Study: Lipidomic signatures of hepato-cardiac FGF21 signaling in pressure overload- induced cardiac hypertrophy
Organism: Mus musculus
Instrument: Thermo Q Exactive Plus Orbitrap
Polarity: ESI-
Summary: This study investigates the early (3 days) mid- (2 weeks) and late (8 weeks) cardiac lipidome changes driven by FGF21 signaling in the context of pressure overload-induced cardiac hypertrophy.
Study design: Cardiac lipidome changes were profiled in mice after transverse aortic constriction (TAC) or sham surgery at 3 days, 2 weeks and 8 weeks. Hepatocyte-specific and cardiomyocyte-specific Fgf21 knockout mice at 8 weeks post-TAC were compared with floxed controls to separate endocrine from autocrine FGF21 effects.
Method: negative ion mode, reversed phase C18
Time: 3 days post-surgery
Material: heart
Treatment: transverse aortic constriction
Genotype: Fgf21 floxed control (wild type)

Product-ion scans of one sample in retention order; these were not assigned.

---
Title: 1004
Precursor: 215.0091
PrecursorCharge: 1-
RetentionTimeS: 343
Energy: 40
x: [215.0099,144.0079,166.9914,194.9865,116.9943,195.0051,128.9945,130.9933,147.0046,175.0005]
ab: [999,120,89,66,50,33,33,25,25,24]

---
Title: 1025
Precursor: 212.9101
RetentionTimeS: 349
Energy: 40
x: [118.9228,212.9102,192.9901,68.9941,112.9841,144.9892,116.9945,164.9953,173.0017,193.0087]
ab: [999,235,122,58,53,45,39,38,38,37]

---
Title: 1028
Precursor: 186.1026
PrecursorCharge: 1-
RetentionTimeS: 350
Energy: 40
x: [186.1028,170.0712,115.9198,99.9243,145.0761,127.8887,116.9943,166.9914,142.8964,111.8931]
ab: [999,162,116,115,58,41,34,27,22,20]

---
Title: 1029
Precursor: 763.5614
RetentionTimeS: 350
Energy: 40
x: [78.9575,703.5426,168.0421,565.1893,122.9833,96.9677]
ab: [999,594,270,28,28,25]

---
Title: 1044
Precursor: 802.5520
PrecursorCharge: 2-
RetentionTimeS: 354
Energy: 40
x: [742.5322,280.2356,279.2334,253.2174,254.2199,281.2399,802.5428,327.2325,267.2336,741.5318]
ab: [999,337,314,199,173,160,157,132,128,100]

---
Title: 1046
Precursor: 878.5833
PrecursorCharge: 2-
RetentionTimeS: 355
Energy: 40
x: [818.5641,330.2519,280.2364,329.2503,279.2322,331.2552,281.2385,817.5571,701.4407,252.3485]
ab: [999,186,177,167,155,117,56,51,38,33]

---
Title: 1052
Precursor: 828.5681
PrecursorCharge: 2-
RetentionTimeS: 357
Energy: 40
x: [768.5476,279.2327,280.2361,281.2392,767.5448,828.5667,766.5400,1506.0369,178.4747,1053.3640]
ab: [999,648,577,234,85,25,24,24,23,22]

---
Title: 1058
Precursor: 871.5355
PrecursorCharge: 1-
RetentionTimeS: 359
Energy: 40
x: [871.5386,78.9575,269.2480,241.0128,152.9944,96.9681,303.2307,97.8600,390.4124,203.0711]
ab: [999,474,331,191,109,90,65,62,62,57]

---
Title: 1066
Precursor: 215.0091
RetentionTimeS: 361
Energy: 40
x: [215.0100,144.0081,166.9919,194.9870,116.9944,154.9941,128.9943,120.9209,195.0057,171.0189]
ab: [999,130,99,89,57,32,31,30,29,25]

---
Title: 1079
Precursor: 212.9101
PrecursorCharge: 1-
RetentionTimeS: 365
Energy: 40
x: [118.9229,212.9104,192.9900,68.9941,144.9895,164.9960,116.9943,172.9853,112.9842,152.9956]
ab: [999,213,114,50,48,43,37,27,27,26]

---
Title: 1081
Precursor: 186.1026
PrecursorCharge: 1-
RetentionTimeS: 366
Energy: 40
x: [186.1028,170.0715,115.9196,99.9244,116.9940,145.0759,142.8965,166.9920,158.8925,127.8879]
ab: [999,230,127,113,53,51,35,33,30,28]

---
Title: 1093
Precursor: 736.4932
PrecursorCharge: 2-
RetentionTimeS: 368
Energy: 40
x: [736.4952,301.2171,255.2331,452.2788,196.0365,257.2275,140.0109,303.2319,326.3195,203.1810]
ab: [999,913,741,148,85,75,67,48,48,46]

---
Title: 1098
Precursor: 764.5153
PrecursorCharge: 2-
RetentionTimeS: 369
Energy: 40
x: [764.5172,304.2361,303.2329,280.2366,279.2327,305.2395,281.2381,140.0103,1294.7028,704.5317]
ab: [999,548,400,352,272,263,118,114,51,51]

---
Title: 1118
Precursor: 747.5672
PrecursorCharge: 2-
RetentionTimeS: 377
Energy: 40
x: [687.5463,168.0421]
ab: [999,379]

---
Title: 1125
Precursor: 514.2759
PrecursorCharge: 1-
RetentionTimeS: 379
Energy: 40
x: [99.9243,116.9272,514.2757,115.9194,485.2725,145.9301,131.9145,488.2980]
ab: [999,726,357,340,117,79,31,21]

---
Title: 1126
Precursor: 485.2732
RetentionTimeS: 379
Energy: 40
x: [115.9193,116.9271,485.2736,99.9243]
ab: [999,920,165,81]

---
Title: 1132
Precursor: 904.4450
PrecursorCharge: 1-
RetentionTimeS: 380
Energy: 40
x: [98.9476,78.9574,904.4507,196.8951,179.8915,99.9242,619.0086,526.6043,200.0124,835.7117]
ab: [999,936,398,383,337,191,175,158,156,151]

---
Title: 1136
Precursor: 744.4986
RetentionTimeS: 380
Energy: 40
x: [327.2332,283.2431,78.9576,434.2703,744.5030,59.0123,674.8307,196.0365,113.0438,229.1929]
ab: [999,384,339,196,173,94,88,76,71,70]

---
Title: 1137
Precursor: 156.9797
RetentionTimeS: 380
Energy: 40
x: [113.9249,114.9327]
ab: [999,37]

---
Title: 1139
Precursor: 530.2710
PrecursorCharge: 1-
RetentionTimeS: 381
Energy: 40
x: [115.9193,161.8932,99.9243,116.9273,160.8916,511.3308,175.1824,205.8763]
ab: [999,627,619,440,307,103,91,89]

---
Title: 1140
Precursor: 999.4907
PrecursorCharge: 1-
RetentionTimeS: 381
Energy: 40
x: [149.9357,90.9321,91.9300,193.9258,90.9222,107.9248,109.9406,192.9286,93.9453,953.6948]
ab: [999,975,802,723,521,355,260,256,187,154]

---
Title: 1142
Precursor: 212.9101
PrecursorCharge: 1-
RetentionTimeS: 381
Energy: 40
x: [118.9229,192.9892,197.9915,212.9106,173.0010,144.9898,116.9944,164.9954,69.0201,69.0237]
ab: [999,313,282,261,189,175,166,152,116,116]

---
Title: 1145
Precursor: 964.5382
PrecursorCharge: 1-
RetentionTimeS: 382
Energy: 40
x: [115.9193,158.9743,99.9240,116.9272]
ab: [999,273,27,24]

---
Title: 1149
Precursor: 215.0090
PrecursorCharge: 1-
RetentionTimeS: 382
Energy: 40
x: [215.0100,144.0078,194.9867,166.9918,195.0063,116.9944,128.9944,171.1015,174.9996,126.9983]
ab: [999,120,87,67,66,47,46,42,29,24]

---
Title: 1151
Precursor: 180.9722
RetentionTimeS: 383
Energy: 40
x: [136.9824,92.9922,180.9727,68.9941,132.9891,161.0015,94.9925,160.9850,140.9943,116.9950]
ab: [999,719,150,87,79,68,62,59,43,41]

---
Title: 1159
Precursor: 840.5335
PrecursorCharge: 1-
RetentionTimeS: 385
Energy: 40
x: [790.5439,327.2329,255.2332,78.9574,702.2332,518.4907,412.2841,251.7224,544.1403,129.1455]
ab: [999,839,709,317,170,163,162,160,152,134]

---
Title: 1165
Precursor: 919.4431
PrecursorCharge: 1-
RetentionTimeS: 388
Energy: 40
x: [78.9574,112.9842,563.2092,461.2883,68.9942,460.2817,214.9385,806.3746,889.2514,491.0644]
ab: [999,375,317,159,136,131,89,86,78,77]

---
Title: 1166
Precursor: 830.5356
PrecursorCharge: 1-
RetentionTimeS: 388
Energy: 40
x: [327.2327,830.5411,78.9574,283.2445,520.3038,146.8269,695.9768,443.3853,130.1154]
ab: [999,579,290,256,200,140,132,131,120]

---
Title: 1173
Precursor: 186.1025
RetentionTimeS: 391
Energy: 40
x: [186.1028,170.0714,116.9948,142.8975,158.8921,69.0016,58.0014,76.9627,129.9017,99.9247]
ab: [999,188,86,76,66,37,35,34,33,30]

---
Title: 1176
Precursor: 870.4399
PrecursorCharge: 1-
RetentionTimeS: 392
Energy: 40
x: [78.9576,179.8911,196.8947,870.4450,526.2055,99.9243,852.4342,114.9478,327.3468,810.3937]
ab: [999,434,328,294,244,225,223,155,155,149]

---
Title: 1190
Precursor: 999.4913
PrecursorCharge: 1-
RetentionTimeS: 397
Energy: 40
x: [149.9357,91.9298,90.9320,193.9256,90.9219,107.9249,192.9276,93.9458,109.9405,771.6301]
ab: [999,898,836,585,414,343,276,197,190,150]

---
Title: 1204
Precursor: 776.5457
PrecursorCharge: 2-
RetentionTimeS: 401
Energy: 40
x: [716.5247,281.2483,227.2015,255.2328,253.2171,168.0417,501.6961,366.6796,575.3116,649.7374]
ab: [999,535,460,417,222,51,32,27,25,25]

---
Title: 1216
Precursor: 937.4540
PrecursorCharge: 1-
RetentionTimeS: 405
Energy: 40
x: [78.9574,581.2169,152.9948,155.9023,139.9068,187.8921,227.9240,245.9361,625.1885,427.5091]
ab: [999,513,144,101,98,73,65,62,56,55]

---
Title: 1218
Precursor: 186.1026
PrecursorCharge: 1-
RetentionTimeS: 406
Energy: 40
x: [186.1029,170.0716,116.9945,99.9242,145.0758,158.8919,166.9913,70.0690,88.9062,92.9939]
ab: [999,206,67,56,45,32,26,23,22,19]

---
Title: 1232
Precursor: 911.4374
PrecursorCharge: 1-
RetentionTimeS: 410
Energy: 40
x: [78.9575,555.2031,255.2344,819.4316,511.2100,527.2065,196.0381,270.9681,452.2772,453.2828]
ab: [999,513,224,200,198,190,177,108,101,88]

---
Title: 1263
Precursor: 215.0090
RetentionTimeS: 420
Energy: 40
x: [215.0099,144.0078,166.9915,194.9871,195.0063,116.9939,128.9946,175.0005,92.9938,130.9939]
ab: [999,110,85,84,42,42,25,20,19,19]

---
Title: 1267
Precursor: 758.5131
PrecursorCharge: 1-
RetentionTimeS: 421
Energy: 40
x: [327.2326,283.2427,758.5217,78.9575,69.8914,312.1433,117.9049,64.0362]
ab: [999,284,280,274,144,133,131,109]

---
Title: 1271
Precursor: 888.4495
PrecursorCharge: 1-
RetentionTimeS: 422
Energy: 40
x: [78.9575,196.8944,179.8914,99.9244,888.4487,281.2476,115.9194,152.9946,544.2122,870.4401]
ab: [999,327,266,262,229,220,183,173,148,113]

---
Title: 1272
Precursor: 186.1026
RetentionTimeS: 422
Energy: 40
x: [186.1029,170.0720,116.9946,166.9925,142.8981,72.0256,72.9124,108.0447]
ab: [999,173,52,45,31,30,28,23]

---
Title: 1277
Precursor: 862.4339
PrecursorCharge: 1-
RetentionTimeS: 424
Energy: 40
x: [78.9575,196.8944,255.2330,179.8911,99.9242,518.1962,152.9946,844.4243,802.3958,115.9192]
ab: [999,381,329,279,247,204,185,158,141,136]

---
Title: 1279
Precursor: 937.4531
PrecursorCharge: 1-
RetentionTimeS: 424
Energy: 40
x: [78.9575,581.2154,845.4492,196.0381,281.2470,553.2235,537.2311,270.9666,627.2079,479.2953]
ab: [999,396,165,143,120,103,89,83,80,73]

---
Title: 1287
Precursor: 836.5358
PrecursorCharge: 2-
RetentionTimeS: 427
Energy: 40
x: [776.5538,749.5065,284.2682,283.2649,152.9948,836.5400,328.2377,420.2612,285.2702,327.2336]
ab: [999,660,424,423,408,377,155,137,122,113]

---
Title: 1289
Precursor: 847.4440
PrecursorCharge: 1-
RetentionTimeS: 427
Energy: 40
x: [847.4458,78.9574,115.9192,196.8930,179.8915,255.2338,180.8996,116.9270,281.2483,99.9246]
ab: [999,579,279,222,165,165,125,122,106,100]

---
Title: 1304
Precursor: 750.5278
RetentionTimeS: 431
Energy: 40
x: [78.9575,750.5288,690.5666,282.2519,283.2550,281.2488,256.2362,168.0425,255.2342,152.9947]
ab: [999,707,620,449,292,269,225,192,170,143]

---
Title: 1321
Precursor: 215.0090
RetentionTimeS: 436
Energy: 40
x: [215.0100,144.0078,194.9868,166.9915,116.9943,195.0055,128.9947,171.0187,171.1015,92.9938]
ab: [999,117,108,80,53,40,39,32,25,24]

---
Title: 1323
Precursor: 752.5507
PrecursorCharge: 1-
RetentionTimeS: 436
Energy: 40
x: [281.2489,752.5500,255.2332,78.9575,158.0258,512.8677,442.6720,325.1718,176.0358,218.0676]
ab: [999,894,658,223,178,76,68,68,67,63]

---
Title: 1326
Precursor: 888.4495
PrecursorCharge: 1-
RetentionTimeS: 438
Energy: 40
x: [78.9574,98.9478,196.8945,888.4573,179.8912,99.9245,544.2176,870.4488,281.2493,828.3998]
ab: [999,572,356,314,295,213,198,172,166,165]

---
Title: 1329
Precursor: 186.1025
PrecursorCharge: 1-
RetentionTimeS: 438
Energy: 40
x: [186.1028,170.0713,116.9943,142.8969,158.8910,145.0757,97.9300,99.9245,83.0653]
ab: [999,162,56,45,35,34,30,27,23]

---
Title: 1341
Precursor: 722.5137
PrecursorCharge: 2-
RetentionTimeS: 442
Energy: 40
x: [279.2327,722.5148,460.2813,140.0105,442.2725,301.2174,382.9962,255.2317,196.0363]
ab: [999,530,65,40,40,23,23,22,21]

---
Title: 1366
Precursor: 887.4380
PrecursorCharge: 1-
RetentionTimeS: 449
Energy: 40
x: [78.9575,555.2050,795.4288,196.0372,511.2130,603.1981,509.1970,255.2345,288.9767,453.2839]
ab: [999,419,186,149,142,130,124,107,91,86]

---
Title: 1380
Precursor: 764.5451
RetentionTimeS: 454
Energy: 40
x: [329.2491,255.2332,303.2330,78.9575,241.2176,281.2482,704.5257,140.0108,452.2780,196.0371]
ab: [999,888,485,310,257,230,202,106,79,64]

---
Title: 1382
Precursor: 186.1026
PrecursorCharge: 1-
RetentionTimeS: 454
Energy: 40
x: [186.1028,170.0716,145.0757,116.9940,97.9295,158.8917,157.1365,116.9671,57.9492,161.8312]
ab: [999,160,61,35,30,20,20,19,18,18]

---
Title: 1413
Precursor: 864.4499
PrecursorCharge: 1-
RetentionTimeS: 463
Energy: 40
x: [78.9574,327.2334,804.5632,864.4538,269.2476,196.8944,99.9244,281.2481,179.8909,544.2177]
ab: [999,613,529,432,354,340,249,229,197,178]

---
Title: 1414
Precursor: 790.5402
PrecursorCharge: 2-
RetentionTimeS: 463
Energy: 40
x: [790.5396,281.2480,329.2490,730.5402,241.2169,255.2325,331.2650,140.0098,267.2332,196.0370]
ab: [999,782,684,365,145,117,106,105,76,58]

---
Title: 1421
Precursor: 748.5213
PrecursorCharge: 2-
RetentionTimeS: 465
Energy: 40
x: [748.5220,328.2365,281.2485,327.2333,282.2515,329.2396,255.2319,437.2860,438.2910,284.2470]
ab: [999,227,156,144,119,113,67,66,66,60]

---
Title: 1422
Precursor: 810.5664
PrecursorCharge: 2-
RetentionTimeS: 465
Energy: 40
x: [750.5459,303.2325,283.2639,723.4984,152.9945,419.2593,464.3132,259.2442,239.2386,446.3028]
ab: [999,571,279,243,166,93,88,53,39,35]

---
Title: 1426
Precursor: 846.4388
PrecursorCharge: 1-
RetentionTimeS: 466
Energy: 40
x: [78.9575,846.4400,196.8943,179.8911,502.2027,99.9242,786.3987,115.9194,239.2395,828.4280]
ab: [999,446,432,348,263,229,195,175,163,140]

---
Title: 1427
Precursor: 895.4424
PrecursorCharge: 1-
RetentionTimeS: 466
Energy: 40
x: [78.9575,539.2063,511.2134,803.4357,495.2220,493.2009,187.8918,155.9024,436.2843,180.8969]
ab: [999,516,296,234,180,155,145,103,102,74]

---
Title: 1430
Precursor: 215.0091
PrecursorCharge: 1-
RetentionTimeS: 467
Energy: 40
x: [215.0099,144.0080,194.9882,166.9915,116.9943,128.9946,175.0000,171.1023,195.0049,92.9943]
ab: [999,152,99,99,76,57,50,33,28,27]

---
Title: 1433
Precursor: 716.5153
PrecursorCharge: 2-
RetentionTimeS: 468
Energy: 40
x: [716.5153,280.2361,279.2326,256.2364,281.2389,255.2328,257.2398,140.0105,987.5520,453.3450]
ab: [999,777,617,367,358,356,118,49,41,37]

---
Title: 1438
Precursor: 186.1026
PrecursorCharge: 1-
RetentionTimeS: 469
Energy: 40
x: [186.1029,170.0714,116.9943,145.0758,166.9910,142.8960,157.9385,119.1383,51.0732,161.1821]
ab: [999,223,52,50,35,29,27,26,25,25]

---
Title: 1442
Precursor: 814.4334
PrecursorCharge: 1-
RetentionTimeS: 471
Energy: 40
x: [78.9575,814.4331,327.2337,746.5095,196.8936,255.2324,279.2324,754.3892,179.8914,796.4376]
ab: [999,849,527,491,323,308,271,215,192,178]

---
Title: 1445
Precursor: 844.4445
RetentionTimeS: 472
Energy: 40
x: [78.9574,194.9002,844.4458,177.8970,97.9298,239.2389,500.2075,826.4402,113.9249,375.2292]
ab: [999,570,413,353,245,229,199,174,139,139]

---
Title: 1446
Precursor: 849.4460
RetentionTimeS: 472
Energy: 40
x: [78.9574,849.4373,196.8941,831.4380,297.2798,179.8916,789.4027,99.9244,101.9226,503.2043]
ab: [999,389,170,167,160,147,142,114,102,94]

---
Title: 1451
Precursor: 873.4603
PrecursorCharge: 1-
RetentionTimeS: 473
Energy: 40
x: [873.4504,78.9573,115.9192,179.8910,196.8947,116.9271,252.2685,99.9249,85.0112,396.0106]
ab: [999,936,377,323,230,209,204,185,181,166]

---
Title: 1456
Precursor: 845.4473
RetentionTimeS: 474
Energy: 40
x: [78.9575,845.4480,194.9000,177.8962,97.9302,60.0857,107.0827,158.8529,148.0437]
ab: [999,407,382,269,213,122,112,111,107]

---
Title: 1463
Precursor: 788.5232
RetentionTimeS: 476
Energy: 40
x: [327.2326,78.9577,283.2636,788.5302,281.2516,281.2238,325.2151,164.8785,330.2333,150.8335]
ab: [999,957,688,588,426,341,268,210,203,193]

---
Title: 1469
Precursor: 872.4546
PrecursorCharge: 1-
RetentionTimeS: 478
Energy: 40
x: [78.9575,196.8943,872.4525,179.8912,99.9243,528.2173,854.4483,812.4119,115.9191,265.2549]
ab: [999,424,422,268,262,242,195,191,113,89]

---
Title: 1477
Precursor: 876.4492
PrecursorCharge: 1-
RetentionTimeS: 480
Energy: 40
x: [78.9576,196.8940,876.4614,269.2492,532.2142,816.4064,99.9246,179.8915,115.9193,141.9594]
ab: [999,481,474,363,254,234,222,191,177,158]

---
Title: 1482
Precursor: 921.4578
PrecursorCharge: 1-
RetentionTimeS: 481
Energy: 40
x: [78.9575,565.2225,537.2298,829.4496,463.3012,521.2314,535.2198,155.9010,611.5640,603.2516]
ab: [999,443,195,168,149,139,100,100,73,72]

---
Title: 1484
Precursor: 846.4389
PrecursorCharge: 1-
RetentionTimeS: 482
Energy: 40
x: [78.9575,196.8943,846.4393,99.9244,502.2032,179.8914,239.2383,786.3948,115.9194,828.4326]
ab: [999,511,436,334,334,324,245,220,196,159]

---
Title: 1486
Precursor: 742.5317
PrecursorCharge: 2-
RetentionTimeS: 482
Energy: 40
x: [742.5319,280.2360,279.2327,281.2455,282.2517,283.2546,140.0099,255.2328,196.0370,1312.2166]
ab: [999,707,623,387,359,154,67,43,40,35]

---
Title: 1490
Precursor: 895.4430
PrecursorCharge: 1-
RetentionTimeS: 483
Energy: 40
x: [78.9575,539.2079,511.2123,803.4340,493.1986,495.2181,436.2852,139.9065,187.8919,437.2890]
ab: [999,737,312,281,241,224,141,121,116,110]

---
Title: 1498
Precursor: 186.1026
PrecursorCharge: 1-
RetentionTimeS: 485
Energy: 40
x: [186.1028,170.0710,145.0753,99.9243,142.8968,117.0935,70.9321]
ab: [999,177,48,39,38,26,23]

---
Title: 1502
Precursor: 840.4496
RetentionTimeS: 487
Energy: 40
x: [303.2330,780.5585,269.2488,78.9575,840.4493,772.5291,196.8943,327.2332,279.2335,780.4051]
ab: [999,745,616,559,354,211,182,167,145,144]

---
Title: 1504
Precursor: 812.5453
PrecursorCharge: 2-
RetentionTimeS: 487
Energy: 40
x: [283.2643,725.5134,152.9948,812.5446,752.5546,305.2487,419.2582,303.2335,437.2672,304.2365]
ab: [999,870,563,420,248,224,162,118,61,50]

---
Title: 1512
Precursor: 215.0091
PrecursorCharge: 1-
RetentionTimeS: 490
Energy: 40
x: [215.0100,144.0082,194.9869,166.9915,116.9945,128.9946,120.9211,195.0050,175.0001,92.9941]
ab: [999,131,115,96,85,50,40,39,35,31]

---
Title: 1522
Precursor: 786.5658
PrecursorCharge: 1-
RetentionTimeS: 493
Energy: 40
x: [279.2332,726.5476,78.9576,283.2648,699.5036,393.8780,230.9035,380.7562,326.2052,252.1668]
ab: [999,445,169,81,45,44,41,40,38,37]

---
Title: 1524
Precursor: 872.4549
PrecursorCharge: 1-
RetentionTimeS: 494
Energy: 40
x: [78.9575,196.8943,179.8915,872.4521,99.9243,528.2199,115.9192,812.4100,854.4390,180.8988]
ab: [999,530,381,361,288,237,164,162,151,126]

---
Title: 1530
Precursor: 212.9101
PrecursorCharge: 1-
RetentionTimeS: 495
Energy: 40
x: [118.9229,212.9103,192.9898,68.9942,112.9842,116.9950,164.9958,144.9899,193.0071,173.0002]
ab: [999,266,114,46,40,38,37,27,26,26]

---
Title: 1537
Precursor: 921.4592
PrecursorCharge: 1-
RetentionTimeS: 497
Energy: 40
x: [78.9574,565.2231,537.2275,829.4488,462.3012,519.2156,535.2122,521.2337,187.8923,214.9391]
ab: [999,480,298,245,145,135,119,105,82,79]

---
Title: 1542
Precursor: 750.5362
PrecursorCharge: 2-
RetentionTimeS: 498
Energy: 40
x: [750.5372,328.2372,327.2331,329.2398,439.3021,440.3059,140.0103,284.2466,283.2405,438.2975]
ab: [999,259,170,150,107,81,69,59,54,53]

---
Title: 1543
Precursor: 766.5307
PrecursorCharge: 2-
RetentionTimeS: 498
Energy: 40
x: [766.5341,307.2636,302.2214,284.2659,283.2642,301.2170,303.2259,279.2337,285.2702,140.0108]
ab: [999,275,243,200,199,183,138,136,92,87]

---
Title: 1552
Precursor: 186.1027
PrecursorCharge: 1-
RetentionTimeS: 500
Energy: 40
x: [186.1028,170.0714,115.9195,99.9243,145.0758,116.9945,69.9692,142.8972,92.9940,61.9865]
ab: [999,200,101,98,66,33,28,27,27,22]

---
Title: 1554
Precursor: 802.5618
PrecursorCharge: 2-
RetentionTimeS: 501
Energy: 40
x: [742.5414,279.2326,255.2330,327.2336,295.2629,281.2491,283.2407,168.0413,480.3110,140.0097]
ab: [999,877,443,247,192,82,57,44,41,34]

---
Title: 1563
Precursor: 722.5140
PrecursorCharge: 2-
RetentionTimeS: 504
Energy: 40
x: [303.2326,722.5155,436.2839,140.0105,259.2442,115.9190,418.2729,395.7607,239.2389,709.4235]
ab: [999,815,170,83,66,49,45,43,40,40]

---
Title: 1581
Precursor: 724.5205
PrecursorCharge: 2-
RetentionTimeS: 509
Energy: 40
x: [724.5217,304.2358,303.2323,305.2386,140.0104,438.2901,437.2855,196.0372,260.2454,1244.3635]
ab: [999,548,391,313,80,72,54,51,36,34]

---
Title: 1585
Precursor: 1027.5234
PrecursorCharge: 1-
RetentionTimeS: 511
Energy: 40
x: [91.9299,149.9357,90.9319,193.9259,90.9222,107.9250,192.9285,109.9405,89.9240,93.9456]
ab: [999,998,912,780,618,425,211,195,180,141]

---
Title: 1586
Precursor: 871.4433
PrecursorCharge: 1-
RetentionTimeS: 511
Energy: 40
x: [78.9575,539.2064,779.4382,511.2101,495.2207,187.8917,493.2032,155.9021,491.1867,379.3122]
ab: [999,714,398,256,201,161,158,123,116,110]

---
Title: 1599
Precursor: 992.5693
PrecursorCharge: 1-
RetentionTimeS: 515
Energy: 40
x: [115.9193,158.9745,99.9243,116.9270,345.0988]
ab: [999,254,45,41,21]

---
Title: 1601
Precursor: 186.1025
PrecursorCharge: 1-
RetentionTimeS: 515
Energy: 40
x: [186.1028,158.8921,142.8974,116.9944,170.0717,56.0374]
ab: [999,142,117,115,105,44]

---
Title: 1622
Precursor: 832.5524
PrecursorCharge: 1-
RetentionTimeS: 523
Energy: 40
x: [327.2339,98.9477,832.5546,392.3536,607.3836,288.2421,442.3415,158.0869,169.9076,64.8819]
ab: [999,779,721,353,351,317,315,296,294,256]

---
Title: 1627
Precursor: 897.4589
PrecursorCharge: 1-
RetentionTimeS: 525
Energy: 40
x: [78.9574,539.2073,511.2068,805.4489,565.2220,495.2180,139.9066,187.8927,407.0702,590.7283]
ab: [999,295,174,169,140,134,107,95,79,79]

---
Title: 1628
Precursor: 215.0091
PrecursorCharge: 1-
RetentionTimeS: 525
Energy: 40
x: [215.0102,144.0079,194.9869,166.9921,116.9944,128.9943,195.0056,175.0004,126.9989,171.0188]
ab: [999,123,112,102,74,56,49,34,34,25]

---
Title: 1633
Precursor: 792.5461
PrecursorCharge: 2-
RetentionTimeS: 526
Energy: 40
x: [792.5466,330.2518,282.2519,281.2488,329.2481,331.2558,283.2576,1183.9200,547.9918,332.8252]
ab: [999,276,205,177,175,152,135,70,67,55]

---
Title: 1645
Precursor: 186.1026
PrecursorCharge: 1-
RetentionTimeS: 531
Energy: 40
x: [186.1028,170.0716,158.8916,92.9943,166.9914,116.9941,145.0755,70.0622]
ab: [999,206,49,43,35,35,32,28]

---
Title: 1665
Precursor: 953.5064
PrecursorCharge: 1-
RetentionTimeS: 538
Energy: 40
x: [149.9359,91.9298,90.9319,193.9262,90.9222,107.9248,109.9406,192.9286,93.9457,89.9240]
ab: [999,959,878,551,472,390,336,171,159,156]

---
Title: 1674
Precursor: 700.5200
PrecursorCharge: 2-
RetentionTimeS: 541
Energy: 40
x: [700.5215,280.2362,279.2326,281.2392,437.2874,140.0107,1141.9854,196.0381,111.2137]
ab: [999,779,654,470,55,51,45,35,34]

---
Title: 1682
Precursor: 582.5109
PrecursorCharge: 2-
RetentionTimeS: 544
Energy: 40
x: [536.5049,280.2640,237.2232,670.3181,925.0993,621.0981,1145.1459,163.0287,415.6540,223.1500]
ab: [999,220,144,108,94,90,88,79,75,74]

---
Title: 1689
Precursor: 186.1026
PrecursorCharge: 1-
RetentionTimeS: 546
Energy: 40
x: [186.1029,170.0713,145.0760,142.8968,116.9942,97.9299,158.8920,166.9915,70.0634,114.9326]
ab: [999,200,51,44,39,34,32,26,25,23]
